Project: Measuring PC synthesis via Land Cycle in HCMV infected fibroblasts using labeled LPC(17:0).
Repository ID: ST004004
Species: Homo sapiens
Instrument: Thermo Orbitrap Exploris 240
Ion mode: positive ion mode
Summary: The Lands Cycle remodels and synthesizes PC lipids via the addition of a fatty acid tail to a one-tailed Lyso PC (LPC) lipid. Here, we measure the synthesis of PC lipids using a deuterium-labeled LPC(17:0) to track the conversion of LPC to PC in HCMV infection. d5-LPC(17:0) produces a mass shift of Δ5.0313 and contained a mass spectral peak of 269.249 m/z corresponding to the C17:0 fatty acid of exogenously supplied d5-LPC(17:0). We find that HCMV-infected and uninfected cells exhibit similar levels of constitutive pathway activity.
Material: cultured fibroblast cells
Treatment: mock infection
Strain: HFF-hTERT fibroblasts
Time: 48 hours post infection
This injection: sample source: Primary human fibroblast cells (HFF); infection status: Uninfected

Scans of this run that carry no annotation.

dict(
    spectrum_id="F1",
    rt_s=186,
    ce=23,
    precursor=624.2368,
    mz=np.array([224.7620,245.3038,295.1019]),
    i=np.array([564,583,999])
)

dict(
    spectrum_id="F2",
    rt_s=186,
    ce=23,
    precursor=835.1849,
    mz=np.array([202.0654,355.0708,356.0706,357.0684,570.1895,599.1127,835.1842]),
    i=np.array([7,9,10,8,5,10,999])
)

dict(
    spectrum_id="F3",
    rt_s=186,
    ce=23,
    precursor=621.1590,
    mz=np.array([123.1018,133.0858,149.0231,192.9865,193.0494,237.0751,319.0437,320.9759,321.1624,491.2805,577.1326,603.4083,604.4147,621.1592]),
    i=np.array([9,23,31,9,75,13,9,8,8,11,129,16,13,999])
)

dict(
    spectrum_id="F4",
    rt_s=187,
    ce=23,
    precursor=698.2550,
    mz=np.array([82.8905,98.9478,221.0845,295.1028]),
    i=np.array([696,652,965,999])
)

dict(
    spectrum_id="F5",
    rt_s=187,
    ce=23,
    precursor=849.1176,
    mz=np.array([117.0908,175.1329,791.1575]),
    i=np.array([70,52,999])
)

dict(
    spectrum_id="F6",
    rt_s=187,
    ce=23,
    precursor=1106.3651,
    mz=np.array([202.2082,203.9738,343.9915,358.4436,585.3179,599.1165,600.1190,791.1598,792.1594,994.3973]),
    i=np.array([187,190,170,199,182,999,461,615,233,184])
)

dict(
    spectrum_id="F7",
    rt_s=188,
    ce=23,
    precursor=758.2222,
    mz=np.array([149.0451,167.0557,221.0845,225.0433,239.0954,281.0509,299.0616,341.0181,355.0699,359.0282,415.0365,429.0884,503.1068,758.2210]),
    i=np.array([67,79,127,65,158,257,999,109,328,303,396,449,430,54])
)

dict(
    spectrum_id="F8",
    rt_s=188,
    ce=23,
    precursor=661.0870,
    mz=np.array([93.0377,242.7984,427.7982,661.0862]),
    i=np.array([20,26,25,999])
)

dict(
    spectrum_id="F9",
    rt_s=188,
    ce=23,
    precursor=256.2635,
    mz=np.array([256.2634]),
    i=np.array([999])
)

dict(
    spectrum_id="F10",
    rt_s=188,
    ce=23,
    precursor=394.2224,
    mz=np.array([80.9795,101.1226,228.8802,273.9111,370.3003]),
    i=np.array([745,891,800,809,999])
)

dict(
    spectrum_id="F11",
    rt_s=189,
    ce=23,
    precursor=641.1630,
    mz=np.array([108.0191,119.8497,146.0138,161.9721,208.2632,554.3815,641.1625]),
    i=np.array([19,17,18,19,19,17,999])
)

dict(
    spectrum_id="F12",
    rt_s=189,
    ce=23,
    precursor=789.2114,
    mz=np.array([193.0493,194.0531,771.1818,772.1852]),
    i=np.array([148,65,147,999])
)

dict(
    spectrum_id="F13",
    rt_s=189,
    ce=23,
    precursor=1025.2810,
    mz=np.array([193.0494,386.0960,430.1229,599.1160,600.1224,791.1564,1007.2519,1008.2541]),
    i=np.array([41,60,45,178,46,114,84,999])
)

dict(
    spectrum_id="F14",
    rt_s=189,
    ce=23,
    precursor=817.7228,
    mz=np.array([207.1170,236.9340,240.2034,317.7660,370.6845,521.3517,523.1411,585.1491,680.5366]),
    i=np.array([776,794,775,836,899,906,967,797,999])
)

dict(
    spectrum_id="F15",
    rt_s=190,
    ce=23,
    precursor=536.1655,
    mz=np.array([65.9138,76.9651,109.9326,161.1507,197.2354,225.8680,281.0520,299.0618,344.9392,415.0344,421.8429]),
    i=np.array([393,385,378,403,396,410,438,843,560,999,458])
)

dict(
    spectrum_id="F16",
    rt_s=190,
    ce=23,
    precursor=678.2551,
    mz=np.array([187.7762,209.9045,299.7644,305.9828,599.8751]),
    i=np.array([730,999,880,967,879])
)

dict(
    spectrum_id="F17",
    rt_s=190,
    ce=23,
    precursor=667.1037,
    mz=np.array([90.9766,167.2058,216.8394,288.8206,315.9314,329.1386,427.6503,599.1143]),
    i=np.array([205,205,198,191,171,197,175,999])
)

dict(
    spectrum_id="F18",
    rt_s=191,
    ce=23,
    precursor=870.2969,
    mz=np.array([102.1276,364.0759,436.7699,599.1158,708.5398]),
    i=np.array([999,40,43,46,42])
)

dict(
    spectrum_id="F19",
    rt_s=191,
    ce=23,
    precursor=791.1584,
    mz=np.array([117.0909,791.1575]),
    i=np.array([7,999])
)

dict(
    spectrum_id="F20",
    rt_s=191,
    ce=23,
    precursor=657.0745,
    mz=np.array([80.9478,599.1154]),
    i=np.array([999,157])
)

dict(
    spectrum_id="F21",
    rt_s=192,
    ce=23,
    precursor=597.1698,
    mz=np.array([85.0338,205.2154,294.1903,580.1436]),
    i=np.array([278,272,281,999])
)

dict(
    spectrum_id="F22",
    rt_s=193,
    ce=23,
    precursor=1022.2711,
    mz=np.array([193.0495,385.0916,429.1176,1005.2444,1006.2467]),
    i=np.array([95,98,91,999,46])
)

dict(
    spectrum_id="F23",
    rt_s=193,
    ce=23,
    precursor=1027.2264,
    mz=np.array([599.1133,600.1183,791.1569,792.1586,1027.2264]),
    i=np.array([11,6,8,6,999])
)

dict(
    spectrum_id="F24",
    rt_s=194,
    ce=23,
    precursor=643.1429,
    mz=np.array([146.0245,245.8463,256.8639,278.9326,315.2115,484.2447,485.2762,643.1403]),
    i=np.array([22,22,23,22,21,19,21,999])
)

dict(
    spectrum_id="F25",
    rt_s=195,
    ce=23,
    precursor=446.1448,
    mz=np.array([110.8829,189.8354,296.2330,338.3755,395.3593]),
    i=np.array([961,949,818,922,999])
)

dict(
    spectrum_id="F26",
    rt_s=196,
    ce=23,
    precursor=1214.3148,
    mz=np.array([158.9235,193.0497,332.7375,333.8076,385.0920,429.1164,554.2302,577.1333,599.1171,621.1625,791.1605,792.1586,1197.2869,1198.2889]),
    i=np.array([57,174,56,54,140,99,59,176,176,143,242,80,999,138])
)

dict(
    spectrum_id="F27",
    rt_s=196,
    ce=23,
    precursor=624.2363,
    mz=np.array([103.8644,129.1531,166.8969,239.0939,494.6760,504.2624]),
    i=np.array([783,831,838,999,911,860])
)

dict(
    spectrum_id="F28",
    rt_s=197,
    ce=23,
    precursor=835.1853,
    mz=np.array([104.9191,127.9689,320.9600,355.0711,356.0715,357.0678,835.1842]),
    i=np.array([11,11,11,18,17,26,999])
)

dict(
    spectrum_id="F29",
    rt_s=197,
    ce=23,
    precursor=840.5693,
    mz=np.array([89.0597,132.0262,133.0859,158.8013,177.1118,266.7924,277.2168,322.1080,474.4973,599.1152,705.3263,840.5724]),
    i=np.array([368,270,632,315,454,277,530,300,273,347,279,999])
)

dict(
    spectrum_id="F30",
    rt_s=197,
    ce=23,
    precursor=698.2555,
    mz=np.array([94.0682,104.0463,239.0955,295.1047,369.1220,381.3082,439.2919,514.5462,567.7895,611.0614,640.5417]),
    i=np.array([469,455,639,649,999,485,489,495,595,499,495])
)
